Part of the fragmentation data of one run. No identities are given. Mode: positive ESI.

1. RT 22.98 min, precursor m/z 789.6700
771.704 ... 226; 186.020 ... 96; 185.008 ... 297; 184.036 ... 999

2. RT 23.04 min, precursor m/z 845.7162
789.337 ... 239; 733.275 ... 104; 269.134 ... 40; 268.130 ... 161; 186.077 ... 53; 185.077 ... 132; 184.073 ... 999; 124.999 ... 46; 104.107 ... 152

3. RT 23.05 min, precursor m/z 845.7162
837.397 ... 45; 828.851 ... 58; 827.721 ... 195; 816.565 ... 86; 790.475 ... 185; 789.436 ... 999; 788.422 ... 145; 787.570 ... 59; 761.833 ... 106; 733.342 ... 74; 662.720 ... 48; 607.324 ... 68; 269.110 ... 65; 268.073 ... 253; 184.082 ... 189

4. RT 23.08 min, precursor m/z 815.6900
797.663 ... 281; 185.984 ... 94; 184.997 ... 280; 183.993 ... 999

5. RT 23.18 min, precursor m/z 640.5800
640.582 ... 734; 634.977 ... 79; 605.539 ... 170; 440.513 ... 68; 348.342 ... 68; 341.294 ... 173; 340.292 ... 271; 339.289 ... 91; 311.293 ... 126; 284.068 ... 77; 283.262 ... 999; 262.253 ... 71; 255.228 ... 102; 236.015 ... 66; 233.883 ... 84; 226.749 ... 81; 209.926 ... 70; 206.783 ... 68; 174.879 ... 61; 145.140 ... 75

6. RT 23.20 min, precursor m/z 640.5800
623.657 ... 999; 622.508 ... 166; 605.568 ... 808; 604.783 ... 40; 341.289 ... 547; 340.293 ... 764; 339.264 ... 444; 283.224 ... 100

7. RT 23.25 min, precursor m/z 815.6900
797.769 ... 262; 186.053 ... 98; 185.042 ... 253; 184.064 ... 999

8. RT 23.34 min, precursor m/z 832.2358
429.087 ... 51; 418.994 ... 49; 415.036 ... 235; 400.984 ... 136; 359.028 ... 225; 356.069 ... 99; 355.069 ... 999; 344.976 ... 105; 341.017 ... 246; 326.965 ... 55; 299.061 ... 396; 285.009 ... 265; 281.051 ... 465; 266.998 ... 106; 239.095 ... 186; 225.042 ... 224; 221.084 ... 495; 207.032 ... 49; 184.073 ... 60; 167.055 ... 62; 149.045 ... 372; 147.065 ... 71

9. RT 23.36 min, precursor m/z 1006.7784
698.520 ... 41; 627.568 ... 136; 310.292 ... 229; 282.220 ... 999

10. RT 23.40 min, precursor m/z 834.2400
817.376 ... 55; 579.233 ... 58; 505.131 ... 206; 504.151 ... 112; 503.100 ... 111; 431.108 ... 128; 430.094 ... 62; 429.091 ... 96; 417.035 ... 59; 357.081 ... 741; 356.091 ... 535; 355.077 ... 999; 341.114 ... 41; 299.058 ... 63; 283.029 ... 133; 282.085 ... 106; 281.049 ... 267; 269.018 ... 41; 267.998 ... 50; 266.996 ... 86; 221.054 ... 51; 184.017 ... 139

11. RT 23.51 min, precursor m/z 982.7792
819.534 ... 69; 790.094 ... 41; 731.491 ... 82; 699.336 ... 53; 641.606 ... 54; 387.209 ... 43; 341.706 ... 40; 325.682 ... 40; 310.309 ... 268; 308.294 ... 100; 304.022 ... 172; 282.279 ... 999; 244.950 ... 100; 201.883 ... 42; 192.838 ... 40; 184.073 ... 174

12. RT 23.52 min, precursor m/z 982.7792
964.718 ... 64; 922.750 ... 261; 603.591 ... 164; 575.523 ... 64; 310.321 ... 302; 308.237 ... 52; 282.280 ... 999

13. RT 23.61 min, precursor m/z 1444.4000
1415.648 ... 88; 1411.669 ... 110; 1409.533 ... 999; 1408.870 ... 936; 1407.878 ... 184; 1389.924 ... 95; 1136.017 ... 73; 823.626 ... 202; 727.916 ... 72; 505.317 ... 81; 504.164 ... 210; 503.116 ... 217; 431.135 ... 133; 430.113 ... 154; 429.057 ... 449; 428.159 ... 135; 417.122 ... 72; 415.126 ... 109; 372.115 ... 185; 371.136 ... 118; 358.910 ... 69; 357.150 ... 103; 356.059 ... 314; 355.137 ... 758; 342.965 ... 71; 342.010 ... 115; 340.891 ... 241; 327.077 ... 134

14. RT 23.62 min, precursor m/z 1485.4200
1468.844 ... 545; 1467.518 ... 999; 1466.736 ... 294; 1453.305 ... 209; 1451.238 ... 327; 1427.333 ... 99; 1400.262 ... 472; 1395.306 ... 290; 1371.735 ... 108; 1342.131 ... 692; 1220.938 ... 124; 1206.433 ... 141; 1204.158 ... 168; 1191.631 ... 149; 1071.219 ... 662; 1054.859 ... 245; 1050.873 ... 273; 875.528 ... 210; 823.955 ... 302; 766.820 ... 93; 661.592 ... 126; 641.603 ... 213

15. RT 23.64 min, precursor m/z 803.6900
785.758 ... 218; 186.005 ... 87; 185.019 ... 266; 184.047 ... 999

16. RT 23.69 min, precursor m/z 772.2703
369.121 ... 111; 355.069 ... 111; 299.061 ... 317; 295.102 ... 275; 281.051 ... 390; 239.095 ... 365; 225.043 ... 619; 221.084 ... 999; 209.011 ... 41; 207.032 ... 139; 167.055 ... 73; 149.045 ... 481; 147.065 ... 96

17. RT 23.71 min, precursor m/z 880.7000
820.732 ... 47; 186.021 ... 50; 185.003 ... 195; 184.025 ... 999

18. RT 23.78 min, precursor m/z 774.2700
357.064 ... 58; 355.069 ... 59; 301.059 ... 115; 300.061 ... 58; 299.061 ... 266; 297.098 ... 59; 296.102 ... 50; 295.103 ... 140; 283.048 ... 164; 282.050 ... 106; 281.050 ... 309; 241.091 ... 87; 240.095 ... 117; 239.094 ... 423; 227.038 ... 199; 226.042 ... 200; 225.042 ... 668; 223.080 ... 264; 222.085 ... 236; 221.084 ... 999; 209.011 ... 46; 207.032 ... 133; 184.073 ... 201; 167.054 ... 93; 151.041 ... 64; 150.044 ... 77; 149.044 ... 628; 147.065 ... 97

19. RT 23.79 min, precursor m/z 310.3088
293.322 ... 575; 292.238 ... 999; 282.229 ... 58; 268.298 ... 130; 266.296 ... 60; 252.167 ... 80; 250.280 ... 129; 239.063 ... 67; 236.104 ... 52; 225.238 ... 68; 211.978 ... 66; 208.198 ... 143; 207.249 ... 61; 198.166 ... 58; 195.248 ... 64; 182.054 ... 60

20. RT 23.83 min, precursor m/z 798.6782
264.268 ... 87; 185.077 ... 91; 184.073 ... 999

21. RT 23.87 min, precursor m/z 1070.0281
1064.270 ... 84; 1052.938 ... 120; 1051.992 ... 247; 1033.794 ... 116; 1024.844 ... 95; 1013.841 ... 335; 1011.073 ... 80; 1009.885 ... 112; 908.603 ... 78; 803.743 ... 76; 774.566 ... 187; 765.657 ... 125; 760.839 ... 240; 759.710 ... 135; 748.711 ... 106; 730.491 ... 113; 726.621 ... 72; 725.640 ... 999; 724.693 ... 897; 723.712 ... 225; 650.820 ... 97; 627.700 ... 115; 626.472 ... 197; 604.501 ... 73; 492.240 ... 106; 467.497 ... 193; 428.330 ... 95; 372.308 ... 140

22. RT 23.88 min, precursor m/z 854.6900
795.667 ... 215; 794.667 ... 136; 184.925 ... 46; 184.015 ... 999

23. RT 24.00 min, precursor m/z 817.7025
799.763 ... 236; 186.035 ... 92; 185.035 ... 278; 184.024 ... 999

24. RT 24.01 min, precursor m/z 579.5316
579.539 ... 999; 323.371 ... 9; 267.194 ... 157; 249.211 ... 34; 239.164 ... 222; 221.171 ... 24; 193.114 ... 10; 179.209 ... 10; 165.096 ... 20; 151.128 ... 29; 137.020 ... 40; 125.031 ... 10; 123.047 ... 35

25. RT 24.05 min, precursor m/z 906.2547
429.087 ... 153; 415.036 ... 94; 400.984 ... 96; 359.028 ... 335; 355.069 ... 504; 341.017 ... 359; 299.061 ... 183; 285.009 ... 149; 281.050 ... 243; 266.998 ... 58; 239.094 ... 121; 225.042 ... 186; 221.084 ... 344; 207.032 ... 46; 185.076 ... 111; 184.073 ... 999; 149.044 ... 217; 147.065 ... 48

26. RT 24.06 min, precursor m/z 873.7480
786.995 ... 48; 720.707 ... 53; 635.379 ... 73; 602.424 ... 45; 268.130 ... 171; 250.120 ... 64; 185.076 ... 119; 184.073 ... 999; 104.106 ... 64

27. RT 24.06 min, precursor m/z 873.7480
864.878 ... 104; 856.820 ... 368; 855.719 ... 999; 838.893 ... 170; 837.837 ... 126; 828.141 ... 131; 816.684 ... 118; 815.767 ... 669; 814.771 ... 247; 813.616 ... 318; 789.766 ... 566; 749.771 ... 206; 705.638 ... 258; 690.510 ... 719; 688.706 ... 132; 635.546 ... 804; 634.575 ... 227; 615.502 ... 105; 599.569 ... 389; 590.622 ... 222; 576.712 ... 126; 575.704 ... 126; 573.741 ... 125; 556.494 ... 102; 526.503 ... 127; 276.096 ... 122; 268.259 ... 276; 183.970 ... 123

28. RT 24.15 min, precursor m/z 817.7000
799.717 ... 245; 185.980 ... 90; 184.997 ... 257; 183.994 ... 999

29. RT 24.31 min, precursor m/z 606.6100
588.606 ... 235; 587.595 ... 66; 341.360 ... 43; 340.357 ... 195; 284.294 ... 58; 283.282 ... 241; 282.279 ... 228; 266.284 ... 431; 265.271 ... 999; 264.268 ... 973; 255.251 ... 54; 254.248 ... 64; 253.272 ... 128; 252.269 ... 131; 251.256 ... 53; 250.253 ... 50; 238.243 ... 41; 237.240 ... 269; 236.237 ... 317

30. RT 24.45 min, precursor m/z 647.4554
647.458 ... 999; 592.399 ... 11; 591.396 ... 32; 442.295 ... 31; 441.292 ... 130; 403.240 ... 14; 385.229 ... 15; 348.180 ... 7; 347.177 ... 46; 291.114 ... 7; 189.164 ... 9; 147.117 ... 10

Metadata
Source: Homo sapiens
Instrument: LTQ Velos ETD
Run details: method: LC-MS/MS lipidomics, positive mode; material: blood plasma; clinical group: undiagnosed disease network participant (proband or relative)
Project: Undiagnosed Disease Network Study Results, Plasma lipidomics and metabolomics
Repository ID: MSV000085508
